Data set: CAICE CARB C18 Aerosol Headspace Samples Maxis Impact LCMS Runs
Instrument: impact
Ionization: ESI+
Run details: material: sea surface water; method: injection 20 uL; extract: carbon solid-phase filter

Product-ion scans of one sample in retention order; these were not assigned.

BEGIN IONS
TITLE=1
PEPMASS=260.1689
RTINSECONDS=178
98.097 5
102.092 4
116.992 5
122.103 5
131.060 20
132.069 24
133.073 7
134.090 4
145.077 14
146.083 5
147.075 4
148.083 5
159.090 8
173.104 4
188.135 4
200.122 5
201.153 5
215.155 43
216.110 4
216.165 12
225.150 4
227.775 4
240.076 5
242.174 5
243.151 100
243.220 5
244.150 16
245.938 5
END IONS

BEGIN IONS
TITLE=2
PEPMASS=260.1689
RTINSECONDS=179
58.032 4
76.980 4
98.976 11
100.110 4
119.060 4
131.062 18
132.068 54
133.069 11
145.076 14
146.077 5
150.974 6
157.074 5
159.087 11
177.007 5
185.103 5
187.119 4
199.973 5
201.023 4
201.144 8
215.154 37
215.192 4
216.158 7
217.152 5
231.115 6
241.749 5
243.150 100
244.152 18
257.810 5
END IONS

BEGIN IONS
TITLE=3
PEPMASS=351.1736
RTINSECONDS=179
107.060 58
161.093 45
169.084 36
171.096 35
185.118 47
196.083 40
208.142 45
215.119 80
216.133 44
217.136 52
218.141 40
223.096 35
238.118 93
248.108 42
249.116 38
260.126 51
264.151 40
266.119 58
278.118 39
292.129 43
293.180 35
303.151 65
306.165 39
317.169 39
320.169 40
323.185 88
333.173 100
334.174 39
END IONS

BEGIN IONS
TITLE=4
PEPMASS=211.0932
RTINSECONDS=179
69.904 23
76.938 26
85.087 18
100.966 17
102.036 27
105.036 28
107.054 21
107.082 31
140.049 29
144.064 23
144.086 20
145.069 27
153.053 27
156.072 19
158.078 21
159.085 24
167.061 33
168.063 30
170.067 40
171.078 23
182.069 20
183.082 25
184.087 100
192.179 18
194.072 82
195.084 34
196.072 23
203.158 18
END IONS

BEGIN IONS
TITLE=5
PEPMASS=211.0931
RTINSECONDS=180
50.073 9
91.034 11
92.054 10
95.017 11
109.069 9
116.054 10
123.859 10
132.064 10
140.051 9
141.049 9
142.050 10
144.062 9
145.083 10
146.947 10
153.048 8
156.068 8
157.076 14
167.059 73
168.069 14
169.069 21
171.080 24
182.072 19
183.081 34
184.089 100
185.095 16
194.072 76
195.080 57
196.081 27
END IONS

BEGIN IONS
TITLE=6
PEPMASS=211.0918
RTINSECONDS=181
46.913 7
66.045 6
91.004 6
92.050 13
118.061 6
132.064 6
140.053 22
141.053 8
142.069 6
145.081 7
153.041 6
157.078 6
166.053 7
167.061 35
167.913 6
168.062 23
170.074 22
171.079 15
182.081 14
183.082 13
184.088 100
184.126 8
185.092 8
193.073 11
194.072 37
195.081 31
196.078 8
198.088 6
END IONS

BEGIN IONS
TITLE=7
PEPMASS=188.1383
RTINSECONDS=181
66.975 11
84.874 11
113.996 16
116.047 16
118.063 14
119.068 14
119.083 11
122.887 15
129.918 14
131.060 35
131.954 9
132.057 14
132.074 9
134.101 12
144.084 11
144.901 15
145.078 11
146.095 12
146.880 12
147.114 11
148.107 12
159.093 29
160.114 100
161.120 30
172.123 15
173.103 15
173.124 11
186.126 9
END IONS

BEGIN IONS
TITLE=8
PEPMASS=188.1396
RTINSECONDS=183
50.997 20
92.048 24
94.084 29
111.080 46
116.867 31
118.061 21
119.061 27
120.058 24
131.066 39
132.075 43
132.959 27
133.086 25
136.121 26
141.047 24
143.078 25
145.093 34
146.960 36
159.095 29
160.034 36
160.114 100
161.118 29
172.110 27
173.116 26
174.075 13
176.970 33
181.976 23
186.129 29
186.184 28
END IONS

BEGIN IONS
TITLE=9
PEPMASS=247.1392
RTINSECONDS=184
85.937 7
86.009 6
92.046 6
95.085 6
108.992 6
131.062 39
132.068 97
133.072 14
134.945 6
145.004 5
145.077 27
146.081 10
147.059 6
147.090 6
158.081 6
160.112 7
172.100 10
173.106 10
184.104 5
187.126 10
187.157 6
199.001 6
201.140 85
202.109 5
202.144 15
227.106 5
229.134 100
230.139 16
END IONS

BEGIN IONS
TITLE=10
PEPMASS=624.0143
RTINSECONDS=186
331.961 3
393.973 6
413.980 2
475.995 3
477.988 7
540.005 12
541.006 2
558.015 5
622.029 100
END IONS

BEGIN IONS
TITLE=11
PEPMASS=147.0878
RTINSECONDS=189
92.047 6
111.091 2
119.059 17
119.083 5
129.047 2
131.061 55
132.068 100
133.071 9
145.073 2
END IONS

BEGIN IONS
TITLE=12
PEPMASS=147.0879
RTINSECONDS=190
45.056 3
63.010 2
92.048 2
93.053 3
96.048 2
104.045 5
111.857 3
114.851 2
119.060 10
119.094 2
131.060 66
132.009 3
132.069 100
133.072 10
END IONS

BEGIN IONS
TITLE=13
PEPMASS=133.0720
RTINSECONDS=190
67.984 32
92.047 100
93.049 33
102.978 37
118.054 27
131.060 48
END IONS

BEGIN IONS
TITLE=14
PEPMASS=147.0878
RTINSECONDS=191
76.017 2
95.904 3
104.046 2
105.059 3
106.058 2
109.899 2
119.060 16
120.063 2
131.061 35
132.069 100
133.073 15
END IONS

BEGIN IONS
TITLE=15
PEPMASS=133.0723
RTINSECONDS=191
88.076 24
92.051 100
118.054 45
131.033 30
131.062 65
END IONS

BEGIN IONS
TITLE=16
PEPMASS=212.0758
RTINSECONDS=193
94.981 16
98.993 24
103.041 30
118.061 18
118.076 22
130.045 18
132.961 16
136.856 28
140.056 27
143.135 23
146.170 18
147.068 19
157.076 39
167.061 100
168.075 37
170.085 29
183.080 36
184.087 84
184.122 19
185.072 17
185.098 19
193.063 17
194.073 64
195.055 15
196.064 18
196.095 16
198.080 15
210.092 55
END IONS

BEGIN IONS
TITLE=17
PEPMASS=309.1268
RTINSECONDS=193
56.990 4
129.096 4
154.938 4
175.091 5
177.108 4
180.837 4
183.077 5
196.083 4
208.091 3
211.103 8
212.100 3
220.086 5
221.082 22
222.081 6
229.163 4
234.096 3
235.098 21
236.106 100
237.110 20
246.103 5
248.109 16
275.115 5
276.096 4
276.198 3
290.163 4
291.125 17
294.106 7
295.111 12
END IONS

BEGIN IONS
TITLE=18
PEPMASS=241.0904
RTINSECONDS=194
81.880 6
98.977 15
99.939 12
100.960 7
111.076 9
131.060 7
149.101 7
154.115 9
156.161 10
159.002 6
169.078 39
170.084 29
170.120 9
172.094 7
174.048 9
181.091 7
197.072 15
197.089 14
198.080 52
199.076 10
204.159 7
209.110 8
210.078 6
225.073 7
226.076 100
227.077 20
229.091 6
239.174 8
END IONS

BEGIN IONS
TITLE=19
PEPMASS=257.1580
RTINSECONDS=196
80.883 8
98.974 12
103.854 9
104.052 8
116.090 10
125.095 9
131.062 55
132.069 100
133.078 26
140.002 9
145.077 31
158.082 11
169.082 8
171.092 17
172.092 18
173.103 9
173.962 11
176.103 9
177.108 10
184.101 9
186.099 10
187.125 54
196.136 11
199.125 21
200.132 10
202.105 9
215.155 20
239.160 11
END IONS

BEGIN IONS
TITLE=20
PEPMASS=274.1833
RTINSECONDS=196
76.024 11
123.041 7
128.120 8
132.069 30
132.096 7
133.068 13
145.076 17
146.081 8
147.095 7
157.082 8
158.083 8
159.095 9
173.110 9
190.145 7
191.121 7
192.140 13
212.083 7
219.151 9
220.154 8
229.172 34
229.269 8
230.173 25
247.803 7
254.253 7
257.165 100
258.046 8
258.170 30
259.167 8
END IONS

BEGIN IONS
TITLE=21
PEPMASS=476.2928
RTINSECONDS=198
46.950 12
64.914 12
90.884 16
104.990 9
117.093 13
133.086 100
134.088 29
175.007 9
176.994 9
177.113 75
178.117 22
180.132 12
221.141 22
226.950 9
233.008 10
239.145 20
272.969 10
283.208 10
316.005 10
355.980 11
369.038 9
370.338 12
397.907 12
415.245 18
416.280 10
442.030 12
459.280 29
460.297 10
END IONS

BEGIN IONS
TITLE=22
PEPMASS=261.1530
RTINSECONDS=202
87.949 2
94.074 2
98.976 4
119.060 2
122.902 2
130.074 2
131.060 13
132.068 55
132.888 2
133.075 11
139.110 2
144.877 2
145.076 18
146.085 8
157.077 2
158.084 4
159.093 6
172.101 3
173.106 4
174.117 2
187.150 2
201.135 3
202.162 2
215.157 37
216.162 10
231.182 2
243.150 100
244.154 12
END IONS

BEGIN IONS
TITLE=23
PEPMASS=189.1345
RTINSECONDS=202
45.037 5
56.906 6
92.050 7
119.062 5
120.075 5
122.147 3
123.008 4
131.059 17
132.068 100
133.074 23
139.081 5
143.070 11
145.077 19
146.080 6
147.080 7
147.102 6
158.084 11
159.091 19
160.122 6
167.979 5
172.099 5
172.967 5
177.123 5
187.116 4
END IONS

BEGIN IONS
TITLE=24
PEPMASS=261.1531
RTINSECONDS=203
72.977 3
87.906 3
92.061 3
98.973 5
131.059 9
132.030 3
132.068 57
133.073 8
145.078 29
146.080 12
157.072 3
159.092 5
160.097 3
171.090 4
172.097 4
173.108 5
181.793 3
186.129 4
197.110 3
201.137 5
203.141 3
215.155 49
216.157 7
220.981 3
243.151 100
244.156 20
245.137 3
248.110 5
END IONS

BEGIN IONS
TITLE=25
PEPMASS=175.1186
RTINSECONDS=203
48.997 4
92.044 6
97.136 3
98.972 4
104.049 5
109.991 3
116.945 3
119.062 9
120.060 4
127.084 4
131.060 32
132.068 100
133.074 6
133.971 5
134.133 3
145.076 26
145.843 4
146.088 4
148.117 4
157.072 4
158.085 4
159.094 9
160.117 4
173.113 5
END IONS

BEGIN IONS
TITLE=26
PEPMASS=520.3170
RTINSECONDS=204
62.914 9
86.941 8
89.064 8
117.091 10
131.072 12
133.087 100
134.092 22
135.170 9
175.099 14
177.115 96
178.112 10
196.123 9
221.139 9
233.954 8
240.147 8
249.814 10
251.047 8
267.926 9
283.172 8
309.197 9
353.212 8
353.913 9
371.232 10
441.984 8
459.283 14
461.266 8
503.307 36
504.308 15
END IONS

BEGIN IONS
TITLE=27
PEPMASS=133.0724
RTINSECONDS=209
52.983 28
80.990 22
92.047 100
118.049 27
119.894 13
131.054 17
END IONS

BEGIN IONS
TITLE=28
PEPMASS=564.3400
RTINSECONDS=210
91.070 7
133.087 100
134.092 7
161.123 10
177.113 75
177.166 7
219.116 14
221.141 19
263.150 8
265.163 23
266.175 8
267.178 7
309.197 17
313.899 8
318.925 6
325.009 7
327.207 9
352.015 7
378.240 8
387.008 7
416.250 11
459.296 7
462.886 8
482.706 7
486.303 8
547.334 47
547.939 8
548.336 19
END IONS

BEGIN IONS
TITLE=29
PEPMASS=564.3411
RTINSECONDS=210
90.080 8
92.934 5
106.986 7
131.069 10
133.086 100
133.131 7
134.088 23
161.120 6
175.094 6
175.115 12
177.111 52
185.122 5
197.976 5
203.124 5
221.136 15
222.141 6
231.965 7
327.195 12
328.217 7
361.162 7
371.221 7
374.975 6
408.211 5
441.278 5
450.847 9
484.288 6
547.327 17
548.339 15
END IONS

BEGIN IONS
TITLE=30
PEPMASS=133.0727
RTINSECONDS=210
59.988 27
71.072 35
92.048 100
92.888 23
93.058 66
99.908 64
118.066 46
131.060 30
END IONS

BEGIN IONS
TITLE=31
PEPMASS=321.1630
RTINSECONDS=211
101.895 2
109.065 2
146.083 2
160.079 2
163.031 2
175.010 2
196.106 3
211.102 2
221.089 4
235.098 5
245.888 2
248.110 13
249.113 5
263.133 4
270.216 2
273.136 2
274.132 6
274.173 2
283.804 2
288.132 4
291.100 2
291.162 100
292.163 15
293.168 4
302.153 2
303.160 21
304.163 6
319.171 2
END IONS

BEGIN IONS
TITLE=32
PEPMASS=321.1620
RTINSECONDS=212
120.084 4
121.088 5
128.066 4
133.085 4
133.161 4
192.144 4
195.082 4
210.259 5
221.091 8
222.091 5
246.100 4
248.106 30
248.280 4
249.308 4
260.111 4
262.112 4
267.152 4
274.136 4
281.988 4
287.149 8
291.162 100
291.298 4
292.163 21
294.158 4
297.363 4
302.159 4
303.159 25
304.165 11
END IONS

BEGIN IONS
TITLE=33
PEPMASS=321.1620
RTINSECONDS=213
70.901 7
131.054 8
133.072 7
134.078 7
147.109 8
176.138 7
184.101 6
208.093 6
225.049 7
236.109 6
246.098 11
247.101 7
248.110 14
249.108 6
261.127 8
262.111 7
262.154 6
263.127 7
274.141 10
287.761 7
290.161 9
291.161 100
291.203 10
292.164 15
298.949 6
303.159 15
303.194 9
319.241 9
END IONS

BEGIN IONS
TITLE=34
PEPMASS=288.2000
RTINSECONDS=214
54.081 3
70.019 3
75.956 3
107.041 3
125.977 3
131.057 5
132.069 21
132.961 4
133.072 3
145.078 13
146.099 3
159.099 3
172.101 3
173.102 3
178.853 3
185.786 3
210.064 4
215.160 3
227.157 3
243.187 37
244.187 6
253.159 3
269.162 5
270.201 4
271.182 100
272.184 36
272.844 3
273.190 3
END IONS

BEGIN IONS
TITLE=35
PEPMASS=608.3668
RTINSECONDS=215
96.858 16
120.966 13
131.071 11
133.087 100
134.090 28
136.839 13
151.094 12
167.014 11
175.094 24
177.112 90
178.118 22
179.128 14
203.126 13
219.125 19
221.140 41
222.141 19
224.161 12
253.109 13
263.154 18
264.161 12
265.165 34
327.211 14
331.084 12
353.211 11
371.215 18
479.896 14
591.351 49
592.367 30
END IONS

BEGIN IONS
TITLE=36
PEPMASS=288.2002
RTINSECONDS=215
109.981 2
131.061 4
132.066 13
133.069 2
145.077 10
146.084 3
160.067 2
160.099 2
168.069 3
169.193 3
171.094 2
172.096 3
173.119 3
187.119 3
192.067 3
197.976 3
202.102 2
204.086 3
215.158 3
240.082 2
243.187 35
244.192 6
246.194 2
254.183 2
270.201 2
271.183 100
272.187 18
273.189 2
END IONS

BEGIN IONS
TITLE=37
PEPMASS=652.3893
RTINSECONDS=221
133.085 11
177.118 10
191.987 6
229.112 5
245.926 5
271.919 5
291.114 8
312.927 5
338.969 6
386.691 5
401.872 8
415.971 5
417.903 5
460.779 5
466.916 6
478.004 9
482.871 5
485.186 5
515.193 6
525.941 5
539.997 14
546.933 6
556.916 5
576.771 5
622.030 100
623.040 9
635.380 7
652.397 12
END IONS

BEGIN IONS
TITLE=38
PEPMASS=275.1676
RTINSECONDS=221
63.072 11
98.976 12
107.062 11
120.066 10
131.059 21
132.069 46
133.071 13
133.090 11
142.957 33
145.073 38
159.090 13
163.115 18
172.102 10
193.063 11
201.144 21
207.139 12
213.136 11
229.170 100
229.212 12
230.177 20
231.185 11
239.150 11
240.166 10
247.985 10
257.168 76
258.170 32
259.803 12
273.152 12
END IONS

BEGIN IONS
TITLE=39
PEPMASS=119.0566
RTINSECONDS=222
92.047 28
92.063 16
93.047 11
119.060 100
END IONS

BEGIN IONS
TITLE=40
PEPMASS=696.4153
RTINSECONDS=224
96.057 9
115.053 11
131.070 9
132.075 11
133.086 100
134.092 12
135.063 10
175.103 16
177.111 49
178.118 26
179.121 11
219.119 9
221.134 17
223.161 11
239.150 9
309.183 9
334.763 13
358.905 9
371.223 8
431.066 10
442.293 10
486.917 9
497.833 10
527.963 10
587.484 11
657.869 9
679.408 26
680.418 20
END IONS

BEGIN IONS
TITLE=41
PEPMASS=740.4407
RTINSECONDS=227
117.082 11
119.060 12
133.086 100
135.091 10
175.039 14
177.111 79
178.117 12
186.999 10
219.132 10
223.146 11
265.167 15
277.042 11
309.189 14
343.869 11
353.215 17
371.272 10
371.982 12
425.149 11
442.260 11
524.802 10
543.775 13
617.031 13
626.955 11
654.812 10
682.953 11
704.932 11
723.435 18
724.438 38
END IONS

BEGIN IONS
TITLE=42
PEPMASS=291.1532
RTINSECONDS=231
117.065 10
120.896 11
143.071 10
145.102 9
154.019 10
168.073 9
169.975 11
211.091 9
216.092 12
217.926 11
220.074 10
221.085 10
221.176 12
231.007 10
233.069 11
234.097 16
235.103 14
245.140 10
247.101 27
248.107 100
249.110 42
251.139 11
263.126 17
273.112 20
274.139 17
275.133 10
275.143 15
289.237 10
END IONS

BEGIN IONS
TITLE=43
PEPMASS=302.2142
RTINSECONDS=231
131.062 3
132.069 11
145.077 5
146.082 4
172.092 2
215.156 2
257.203 25
258.208 5
283.184 2
285.199 100
286.202 19
287.199 2
END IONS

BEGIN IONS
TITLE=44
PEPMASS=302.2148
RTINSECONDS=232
131.059 4
132.069 13
133.076 4
145.078 10
146.083 4
159.090 3
171.095 3
187.125 4
201.138 3
216.151 3
257.203 34
258.202 5
259.213 2
283.180 4
284.218 3
285.069 2
285.199 100
286.202 16
287.204 6
END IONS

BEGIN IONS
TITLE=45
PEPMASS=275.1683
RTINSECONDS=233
108.101 2
131.060 12
132.069 31
133.074 7
145.078 17
146.083 2
159.092 2
165.054 2
171.092 2
172.097 4
173.109 3
187.126 3
196.833 2
215.156 43
215.201 2
216.158 11
243.151 100
244.154 14
245.162 3
257.168 3
END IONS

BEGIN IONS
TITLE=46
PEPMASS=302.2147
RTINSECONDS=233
54.896 4
59.011 5
131.059 4
132.069 12
133.073 4
140.964 4
145.077 11
160.100 6
172.099 5
177.113 6
183.090 5
201.018 5
209.113 6
226.145 4
239.141 5
242.167 5
243.192 5
245.050 4
257.202 21
258.199 6
259.210 4
283.179 5
284.214 8
285.198 100
285.245 7
285.717 5
286.202 21
287.191 5
END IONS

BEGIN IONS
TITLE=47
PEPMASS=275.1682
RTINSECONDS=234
46.020 5
92.054 5
98.980 5
109.096 5
131.061 23
132.068 48
133.073 6
134.079 5
142.969 5
145.081 19
157.077 5
159.088 10
162.104 6
166.059 5
171.096 5
174.106 5
187.126 5
188.130 5
213.151 5
214.992 6
215.157 36
216.156 10
227.154 6
229.128 6
243.150 100
243.193 6
244.155 20
257.200 5
END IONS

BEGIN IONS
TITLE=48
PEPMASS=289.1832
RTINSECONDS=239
119.068 4
120.079 5
131.061 6
132.068 28
133.075 10
145.078 15
146.086 5
168.036 6
171.098 7
173.109 8
174.117 5
185.997 4
199.032 4
203.121 6
220.095 5
225.759 4
235.092 4
242.250 5
243.188 42
244.191 8
248.103 9
249.117 5
271.181 100
272.183 17
272.224 4
272.778 4
273.183 5
287.208 6
END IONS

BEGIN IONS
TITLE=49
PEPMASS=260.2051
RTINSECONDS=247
63.013 7
92.048 8
98.974 6
105.065 8
116.990 11
117.067 7
123.081 7
128.145 9
133.075 100
134.081 7
134.954 6
140.000 8
159.004 14
161.125 8
175.120 6
177.131 8
179.106 8
185.084 7
192.991 6
196.117 6
207.036 6
209.007 6
209.030 6
225.055 7
225.146 6
226.037 7
241.143 6
258.158 6
END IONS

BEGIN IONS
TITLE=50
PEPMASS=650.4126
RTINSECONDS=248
103.043 10
129.092 14
175.036 10
177.113 12
177.140 11
191.125 14
210.960 10
221.137 16
253.217 10
266.970 10
316.108 13
326.904 10
344.969 10
416.915 13
422.877 10
457.979 13
460.976 10
479.038 11
487.888 12
498.890 10
513.822 11
540.021 21
558.022 17
566.848 11
571.031 11
622.028 100
623.031 33
634.441 11
END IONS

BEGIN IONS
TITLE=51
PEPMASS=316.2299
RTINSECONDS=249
131.060 2
132.069 7
133.073 4
145.077 7
173.106 2
271.219 24
272.223 6
299.214 100
300.216 18
301.217 3
END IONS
